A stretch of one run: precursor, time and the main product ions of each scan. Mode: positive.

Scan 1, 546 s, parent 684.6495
252.2693,10%
264.2680,40%
265.2556,17%
282.2793,100%
283.2832,19%
300.2885,39%
301.2936,9%
648.6274,11%
666.6375,37%
667.6424,19%

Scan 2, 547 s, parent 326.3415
109.1002,3%
164.9169,3%
178.1341,3%
202.1247,3%
231.1616,3%
284.2893,4%
308.3351,11%
309.3207,5%
324.3261,4%
326.3386,100%

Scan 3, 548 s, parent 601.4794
135.1196,2%
143.1257,2%
219.1678,2%
305.1887,3%
319.2233,17%
320.2267,5%
321.2356,7%
599.4461,5%
599.5175,7%
601.4788,100%

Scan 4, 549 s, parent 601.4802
95.0845,2%
235.1727,2%
249.1245,2%
319.2224,24%
320.2281,5%
363.1656,2%
545.3540,3%
598.4468,2%
599.5229,6%
601.4787,100%

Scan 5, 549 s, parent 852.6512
163.1126,77%
219.1751,51%
371.2605,26%
383.2555,65%
489.2993,48%
545.3620,100%
546.3620,43%
601.4269,47%
602.4216,19%
852.6502,80%

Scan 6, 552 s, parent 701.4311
125.0827,3%
175.1496,2%
184.0741,4%
203.1079,3%
259.1715,3%
279.1728,3%
282.2784,3%
308.2164,3%
698.4958,2%
701.4297,100%

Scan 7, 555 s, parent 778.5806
179.1039,1%
184.0722,1%
219.1773,1%
348.2835,1%
349.2881,1%
496.3324,1%
497.3345,1%
707.6261,1%
778.5815,100%

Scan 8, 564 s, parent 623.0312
393.9707,23%
413.9776,16%
415.9752,17%
455.9885,20%
475.9944,21%
477.9898,38%
540.0057,98%
558.0168,36%
620.7058,32%
623.0319,100%

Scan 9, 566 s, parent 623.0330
393.9684,22%
413.9788,18%
415.9730,17%
455.9886,16%
475.9943,18%
477.9896,38%
540.0053,100%
558.0180,33%
620.7050,35%
623.0306,87%

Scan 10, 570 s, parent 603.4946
109.1023,8%
279.2299,18%
321.2427,9%
323.1944,64%
323.3247,11%
325.2076,100%
326.2142,18%
439.2043,8%
601.5344,11%
603.4943,46%

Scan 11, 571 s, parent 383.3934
130.1241,5%
166.0650,3%
270.2839,4%
282.3160,100%
283.3167,22%
312.3334,11%
338.3773,5%
340.3571,17%
341.4095,4%
383.3987,49%

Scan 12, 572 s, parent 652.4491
383.1414,12%
439.2022,43%
440.2041,9%
495.2665,100%
496.2695,35%
497.2729,9%
551.3284,53%
552.3331,22%
607.3923,21%
608.3931,11%

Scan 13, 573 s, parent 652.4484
383.1403,16%
439.2019,33%
440.2090,10%
495.2647,100%
496.2692,28%
497.2672,7%
551.3274,45%
552.3318,18%
607.3911,19%
608.3956,10%

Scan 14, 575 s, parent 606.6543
267.2657,5%
296.3341,5%
299.3027,4%
323.3344,5%
328.3560,5%
495.2650,5%
496.2678,5%
604.6407,10%
604.6827,4%
606.6519,100%

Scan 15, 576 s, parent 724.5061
455.2018,10%
511.2609,86%
512.2643,37%
567.3193,78%
568.3334,21%
569.3255,8%
623.3829,100%
624.3907,37%
679.4468,76%
680.4543,33%

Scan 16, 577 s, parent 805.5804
219.1754,27%
510.3601,14%
511.3538,39%
512.3689,15%
568.4219,30%
569.4368,15%
772.5801,100%
773.5728,34%
774.5711,13%
805.5790,20%

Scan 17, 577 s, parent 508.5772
254.2484,7%
256.2638,4%
256.2990,4%
282.2773,7%
284.2971,2%
284.3330,2%
356.3882,11%
357.3932,2%
506.5646,2%
508.5774,100%

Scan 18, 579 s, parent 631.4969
418.2490,22%
419.2531,5%
474.3119,100%
475.3156,28%
476.3172,5%
530.3747,76%
531.3787,25%
532.3790,4%
586.4367,44%
587.4408,19%

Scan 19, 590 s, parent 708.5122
363.1757,48%
419.2343,28%
439.2010,59%
495.2610,75%
496.2697,21%
551.3287,100%
552.3328,41%
607.3907,68%
608.4048,19%
663.4677,16%

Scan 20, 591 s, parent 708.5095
383.1359,11%
439.2049,49%
495.2649,66%
496.2728,26%
497.2754,11%
551.3270,100%
552.3366,36%
607.3839,29%
608.3856,17%
663.4535,11%

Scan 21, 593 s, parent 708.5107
383.1372,9%
439.2032,51%
440.2057,14%
495.2645,88%
496.2670,24%
551.3272,100%
552.3301,27%
607.3928,41%
608.3949,24%
663.4562,12%

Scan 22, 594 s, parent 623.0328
300.3260,30%
393.9716,32%
413.9748,20%
455.9876,37%
477.9895,43%
540.0023,91%
541.0048,21%
558.0146,41%
620.7065,95%
623.0316,100%

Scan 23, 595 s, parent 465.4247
112.0791,2%
135.1190,3%
139.0990,2%
338.3727,3%
339.3748,2%
356.3846,2%
462.3945,2%
463.3174,2%
463.3986,2%
465.4258,100%

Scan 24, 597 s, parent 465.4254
151.1162,1%
230.2545,1%
297.2407,1%
338.3785,1%
340.3942,3%
356.3837,1%
385.3791,1%
397.4044,1%
463.3963,1%
465.4262,100%

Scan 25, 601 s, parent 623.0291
300.3224,14%
331.9502,16%
393.9683,21%
455.9864,15%
475.9925,25%
477.9857,32%
540.0037,100%
558.0159,29%
620.7030,58%
623.0311,73%

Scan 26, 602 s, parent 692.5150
479.2635,14%
481.2511,16%
535.3307,100%
536.3347,45%
537.3148,22%
591.3943,91%
592.3992,36%
593.3828,19%
647.4571,28%
648.4603,22%

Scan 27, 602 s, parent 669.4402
97.0664,3%
293.1330,3%
300.2853,4%
300.3284,3%
541.0072,3%
622.0405,6%
623.0403,5%
650.4566,4%
667.5812,4%
669.4393,100%

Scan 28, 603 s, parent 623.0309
393.9777,31%
413.9797,15%
415.9775,37%
455.9872,24%
475.9950,31%
477.9907,38%
540.0052,90%
558.0154,27%
620.7108,79%
623.0286,100%

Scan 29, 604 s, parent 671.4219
154.0517,4%
155.1358,5%
320.3005,5%
604.5443,5%
605.5243,5%
611.4551,6%
668.5718,10%
669.4377,23%
669.5837,11%
671.4197,100%

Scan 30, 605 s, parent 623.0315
331.9507,18%
393.9673,26%
415.9737,16%
455.9821,25%
475.9905,24%
477.9894,41%
540.0081,96%
558.0151,23%
620.7058,77%
623.0302,100%

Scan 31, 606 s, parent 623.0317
289.9409,20%
300.3289,24%
393.9672,21%
455.9846,20%
477.9954,33%
540.0067,86%
541.0064,18%
558.0226,24%
620.7043,85%
623.0347,100%

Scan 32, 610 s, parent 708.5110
439.2029,17%
495.2646,99%
496.2698,28%
551.3273,100%
552.3309,37%
607.3909,86%
608.3940,34%
609.3973,7%
663.4526,54%
664.4575,26%

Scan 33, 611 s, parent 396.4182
223.1236,3%
238.1063,3%
252.2584,3%
284.2898,4%
354.4033,10%
380.3137,3%
394.3935,3%
396.4182,100%

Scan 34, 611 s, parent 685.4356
685.4352,100%

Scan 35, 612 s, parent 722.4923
439.2027,11%
495.2653,59%
496.2681,18%
551.3278,49%
552.3317,21%
607.3899,32%
608.3942,16%
663.4551,19%
664.4601,8%
685.4357,100%

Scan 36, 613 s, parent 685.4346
685.4346,100%

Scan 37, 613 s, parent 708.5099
439.2026,27%
495.2641,96%
496.2680,32%
551.3275,100%
552.3319,31%
607.3898,75%
608.3976,35%
609.3926,10%
663.4520,50%
664.4532,19%

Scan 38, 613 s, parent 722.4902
439.2014,9%
495.2647,52%
496.2676,15%
551.3285,55%
552.3325,23%
607.3918,35%
608.3945,16%
663.4518,17%
664.4565,7%
685.4342,100%

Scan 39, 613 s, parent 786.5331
123.0924,10%
124.0882,100%
125.0844,12%
495.2632,25%
496.2697,7%
551.3262,29%
552.3314,7%
607.3906,26%
608.3852,12%
663.4594,9%

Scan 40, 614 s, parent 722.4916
439.2026,15%
495.2648,66%
496.2668,21%
551.3254,57%
552.3293,24%
607.3897,45%
608.3953,16%
663.4517,19%
664.4553,9%
685.4331,100%

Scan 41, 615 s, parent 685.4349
685.4347,100%

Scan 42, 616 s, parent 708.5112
439.2011,17%
495.2647,96%
496.2693,29%
551.3275,100%
552.3316,38%
607.3903,89%
608.3945,35%
609.3965,7%
663.4530,52%
664.4551,23%

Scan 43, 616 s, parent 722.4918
439.2011,6%
495.2642,28%
496.2684,8%
551.3278,26%
552.3322,8%
607.3895,17%
608.3931,7%
663.4531,10%
664.4547,4%
685.4350,100%

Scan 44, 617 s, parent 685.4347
685.4346,100%

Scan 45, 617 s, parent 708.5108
439.2026,18%
495.2653,96%
496.2695,30%
551.3279,100%
552.3317,33%
607.3908,81%
608.3940,33%
609.3994,7%
663.4530,47%
664.4554,18%

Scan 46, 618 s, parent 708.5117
439.2028,21%
495.2649,100%
496.2678,27%
551.3281,97%
552.3323,33%
553.3317,7%
607.3907,66%
608.3947,27%
663.4527,39%
664.4552,16%

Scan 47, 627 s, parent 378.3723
192.1151,4%
209.0760,3%
376.3744,5%
378.3713,100%

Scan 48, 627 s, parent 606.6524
110.0385,6%
267.2721,6%
282.3197,7%
284.2931,16%
284.3293,5%
323.3293,7%
324.3592,6%
352.3932,6%
604.6659,9%
606.6535,100%

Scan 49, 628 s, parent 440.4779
282.3155,100%
283.3179,12%
286.3083,9%
312.3633,11%
323.3287,28%
338.3770,12%
340.3557,18%
352.3910,21%
354.3695,12%
384.4212,11%

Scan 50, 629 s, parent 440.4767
272.2886,11%
282.3144,100%
283.3263,19%
286.3095,12%
323.3288,41%
338.3786,18%
340.3530,21%
352.3587,16%
352.3908,41%
438.1974,13%

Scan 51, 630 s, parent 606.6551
267.2682,10%
282.3117,4%
284.2963,13%
296.3239,6%
323.3329,4%
324.3339,5%
329.2469,4%
352.3865,6%
604.6457,7%
606.6584,100%

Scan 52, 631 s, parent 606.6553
267.2655,11%
282.3048,6%
296.3345,7%
323.1905,9%
324.3316,5%
328.3578,5%
329.2493,5%
352.3965,5%
590.6448,5%
606.6551,100%

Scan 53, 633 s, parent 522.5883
268.2969,9%
270.3166,9%
282.3072,7%
296.3284,14%
328.3529,8%
338.3781,7%
352.3590,15%
370.3712,12%
520.5787,15%
522.5943,100%

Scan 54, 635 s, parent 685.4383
124.0730,4%
282.2808,6%
472.4030,5%
496.2938,4%
497.2699,5%
614.5201,7%
615.4919,53%
616.5009,16%
683.5994,4%
685.4347,100%

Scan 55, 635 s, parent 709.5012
337.2742,16%
495.2648,33%
551.3292,35%
552.3288,17%
607.3881,26%
608.3997,19%
641.5148,100%
642.5167,74%
643.5139,19%
663.4536,28%

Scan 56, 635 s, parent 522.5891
239.2334,7%
268.3000,14%
270.3218,13%
282.3094,11%
296.3347,10%
328.3605,18%
352.3576,14%
370.3636,10%
520.5823,11%
522.5872,100%

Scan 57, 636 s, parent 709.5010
339.2901,10%
439.1983,10%
495.2640,19%
496.2759,12%
551.3254,28%
552.3392,8%
607.3889,17%
641.5129,100%
642.5126,30%
664.4557,13%

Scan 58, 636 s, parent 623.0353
331.9524,25%
413.9864,15%
415.9699,16%
455.9878,18%
475.9983,28%
477.9872,48%
540.0057,100%
558.0133,33%
620.7068,75%
623.0288,83%

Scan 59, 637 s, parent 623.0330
331.9505,12%
393.9697,19%
413.9750,21%
415.9687,14%
475.9920,21%
477.9937,38%
540.0031,100%
558.0172,34%
620.7034,45%
623.0328,84%

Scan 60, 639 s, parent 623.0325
300.3266,27%
331.9525,22%
393.9714,34%
415.9720,22%
475.9910,29%
477.9877,40%
540.0087,100%
558.0164,35%
620.7059,56%
623.0292,81%

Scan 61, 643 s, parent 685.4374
158.9658,6%
177.0560,6%
286.0060,6%
299.0619,8%
323.1408,10%
324.1455,6%
359.0152,7%
369.9512,6%
505.3379,14%
685.4363,100%

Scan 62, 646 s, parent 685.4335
149.1011,5%
181.0795,9%
299.0616,7%
321.1403,5%
323.1431,9%
341.4026,6%
361.0259,5%
505.3506,7%
506.3375,6%
685.4354,100%

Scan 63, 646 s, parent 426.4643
101.0639,7%
254.2840,17%
256.2997,18%
272.2961,19%
300.3260,19%
338.3766,29%
340.3741,10%
382.4063,11%
424.4873,100%
426.4611,9%

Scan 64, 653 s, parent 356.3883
160.1699,4%
226.2514,5%
254.2890,3%
268.2965,4%
282.3166,11%
310.3473,33%
311.3470,7%
338.3792,4%
354.4099,100%
356.3865,11%

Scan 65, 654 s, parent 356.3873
198.2149,4%
268.2985,5%
282.3145,4%
300.3233,20%
301.2951,2%
301.3409,4%
310.3451,18%
311.3463,9%
312.3674,3%
354.4091,100%

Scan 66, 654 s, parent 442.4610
282.3136,36%
300.3185,25%
328.3644,13%
338.3777,66%
339.3816,21%
340.3913,42%
341.3977,22%
356.3881,100%
357.3970,25%
424.4593,14%

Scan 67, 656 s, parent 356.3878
268.3007,2%
282.3148,10%
300.3250,100%
301.3309,17%
310.3448,4%
354.4084,21%

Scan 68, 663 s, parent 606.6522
267.2704,10%
268.2690,6%
284.2958,8%
296.3304,7%
323.3350,7%
328.3051,5%
328.3560,6%
591.6708,5%
604.6386,9%
606.6525,100%

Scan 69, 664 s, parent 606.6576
151.0283,4%
179.0802,4%
267.2653,4%
282.3093,8%
296.3356,7%
310.3080,4%
323.3265,6%
328.3563,4%
604.6455,7%
606.6565,100%

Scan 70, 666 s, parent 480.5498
158.1540,5%
256.2891,4%
281.1093,3%
282.3100,3%
285.3055,4%
300.3202,5%
339.3802,3%
356.3885,12%
370.3809,4%
480.5480,100%

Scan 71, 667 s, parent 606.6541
95.0896,5%
107.0508,6%
284.3009,12%
284.3283,6%
323.3313,16%
324.3432,7%
338.3897,9%
352.3914,6%
353.4023,8%
606.6578,100%

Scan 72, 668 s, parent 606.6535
267.2677,8%
284.2964,6%
296.3310,8%
298.3146,6%
354.3738,9%
357.4052,9%
561.3037,6%
604.4412,5%
604.6335,5%
606.6533,100%

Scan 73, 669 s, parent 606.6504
233.9772,4%
284.3022,4%
296.3315,8%
323.3288,6%
324.3257,4%
329.3588,5%
352.3851,19%
563.4209,6%
604.6382,6%
606.6550,100%

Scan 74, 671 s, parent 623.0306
300.3263,35%
393.9701,23%
415.9819,17%
455.9946,30%
475.9849,37%
477.9842,35%
540.0096,92%
558.0182,22%
620.7023,100%
623.0385,63%

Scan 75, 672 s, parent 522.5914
109.1007,27%
123.1305,26%
244.2637,28%
267.2670,39%
270.3164,32%
296.3326,47%
323.3320,100%
338.3858,44%
370.3667,33%
520.5823,35%

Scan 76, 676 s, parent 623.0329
300.3387,18%
351.9563,13%
455.9839,27%
475.9914,34%
478.0016,25%
540.0061,100%
558.0174,31%
620.7081,69%
621.4182,13%
623.0240,89%

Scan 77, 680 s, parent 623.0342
290.9305,14%
300.3288,18%
331.9570,17%
373.9662,22%
393.9702,21%
475.9937,28%
477.9883,46%
539.9995,87%
620.7099,60%
623.0303,100%

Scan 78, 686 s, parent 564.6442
281.2936,7%
282.2791,34%
283.2825,7%
284.3313,3%
299.3055,9%
309.3236,8%
310.3098,46%
311.3109,8%
327.3370,7%
564.6428,100%

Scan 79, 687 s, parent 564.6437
281.2958,6%
282.2792,37%
283.2804,6%
299.3066,8%
300.3130,2%
309.3274,7%
310.3107,35%
311.3145,5%
327.3369,6%
564.6432,100%

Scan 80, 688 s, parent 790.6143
116.9761,4%
176.0267,5%
187.0332,5%
340.2793,4%
362.2671,6%
420.2682,28%
722.5632,8%
722.6321,100%
723.6353,51%
724.6317,18%

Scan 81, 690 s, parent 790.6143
165.1236,2%
341.3067,3%
420.2731,27%
421.2671,8%
422.2805,4%
719.7226,2%
722.6261,100%
723.6279,54%
724.6315,14%
725.6181,3%

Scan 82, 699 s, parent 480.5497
108.0919,5%
183.0696,4%
256.2959,4%
280.3029,4%
282.2748,5%
300.3225,4%
323.3326,9%
324.3390,4%
356.3870,8%
480.5475,100%

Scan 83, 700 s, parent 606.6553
183.2109,4%
285.3215,6%
297.3368,5%
322.3423,5%
352.3911,8%
354.3764,6%
356.3487,5%
591.6607,5%
604.6454,7%
606.6545,100%

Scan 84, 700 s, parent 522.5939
109.1032,8%
167.1498,6%
170.1875,6%
190.8592,6%
239.2421,11%
270.3170,13%
341.3971,8%
522.5891,100%

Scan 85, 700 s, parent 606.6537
267.2752,4%
296.3350,7%
297.3289,4%
323.3289,11%
328.3541,6%
352.3889,7%
356.3824,5%
590.6080,6%
604.6382,6%
606.6501,100%

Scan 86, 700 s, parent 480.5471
170.1633,6%
228.2674,5%
328.3541,9%
329.3542,5%
338.3812,6%
347.2190,5%
356.3925,5%
357.3875,5%
478.5029,5%
480.5469,100%

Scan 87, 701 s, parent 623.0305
300.3288,20%
301.3341,19%
393.9709,43%
455.9903,24%
475.9995,20%
477.9881,32%
540.0110,94%
558.0237,22%
620.7093,97%
623.0317,100%

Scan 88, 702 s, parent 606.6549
267.2686,10%
282.3135,5%
296.3334,7%
305.2792,5%
323.3365,8%
328.3545,11%
352.3887,6%
356.3808,5%
604.6675,7%
606.6541,100%

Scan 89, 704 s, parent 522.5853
110.0733,64%
179.0107,50%
251.0763,47%
251.2440,63%
268.3013,56%
270.3113,100%
284.3319,58%
296.3245,50%
300.3289,49%
520.5880,62%

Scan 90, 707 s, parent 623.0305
282.3052,13%
393.9696,43%
413.9781,23%
455.9899,31%
475.9978,20%
477.9844,20%
540.0070,64%
558.0262,25%
620.7118,80%
623.0297,100%

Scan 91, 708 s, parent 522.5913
164.0742,7%
239.2393,8%
250.0347,7%
267.2635,6%
268.2939,12%
285.3446,9%
296.3319,8%
356.3833,7%
506.5520,8%
522.5925,100%

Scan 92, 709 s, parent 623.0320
300.3226,24%
393.9689,27%
455.9822,25%
475.9795,21%
477.9864,45%
478.9861,29%
540.0039,89%
558.0142,28%
620.7062,61%
623.0299,100%

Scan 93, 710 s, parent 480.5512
97.1045,3%
282.3049,4%
284.3250,4%
310.3527,4%
312.3557,5%
320.8176,4%
328.3608,18%
329.3537,6%
338.3772,5%
480.5477,100%

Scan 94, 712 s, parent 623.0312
300.3210,33%
413.9739,22%
455.9813,23%
475.9941,51%
477.9857,17%
540.0076,100%
541.0021,20%
558.0084,27%
620.6951,34%
623.0337,68%

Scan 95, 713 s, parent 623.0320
300.3221,45%
351.9560,21%
415.9654,20%
455.9868,25%
475.9921,18%
540.0035,100%
558.0092,27%
620.6447,18%
620.7017,80%
623.0336,67%

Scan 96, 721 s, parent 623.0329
300.3237,27%
331.9505,18%
391.9768,17%
455.9873,33%
475.9921,24%
477.9908,33%
540.0057,86%
541.0117,23%
620.7062,64%
623.0330,100%

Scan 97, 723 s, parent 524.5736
268.2926,19%
272.2900,8%
296.3282,19%
297.3666,9%
338.3759,11%
356.3814,11%
506.5743,8%
522.5643,86%
522.5931,100%
524.5742,58%

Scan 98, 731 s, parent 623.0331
331.9576,16%
393.9688,24%
415.9729,18%
455.9830,16%
475.9914,19%
477.9881,41%
540.0069,79%
558.0172,31%
620.7076,25%
623.0320,100%

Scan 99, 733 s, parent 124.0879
95.0623,5%
107.0615,11%
108.0568,4%
124.0877,100%

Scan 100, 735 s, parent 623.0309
331.9524,19%
393.9702,32%
413.9753,20%
415.9678,15%
455.9878,19%
475.9951,29%
477.9882,41%
540.0046,91%
558.0171,36%
623.0319,100%

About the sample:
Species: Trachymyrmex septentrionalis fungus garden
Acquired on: maXis
Method: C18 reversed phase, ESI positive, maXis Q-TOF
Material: fungus garden
Extract: dichloromethane:methanol 2:1
Data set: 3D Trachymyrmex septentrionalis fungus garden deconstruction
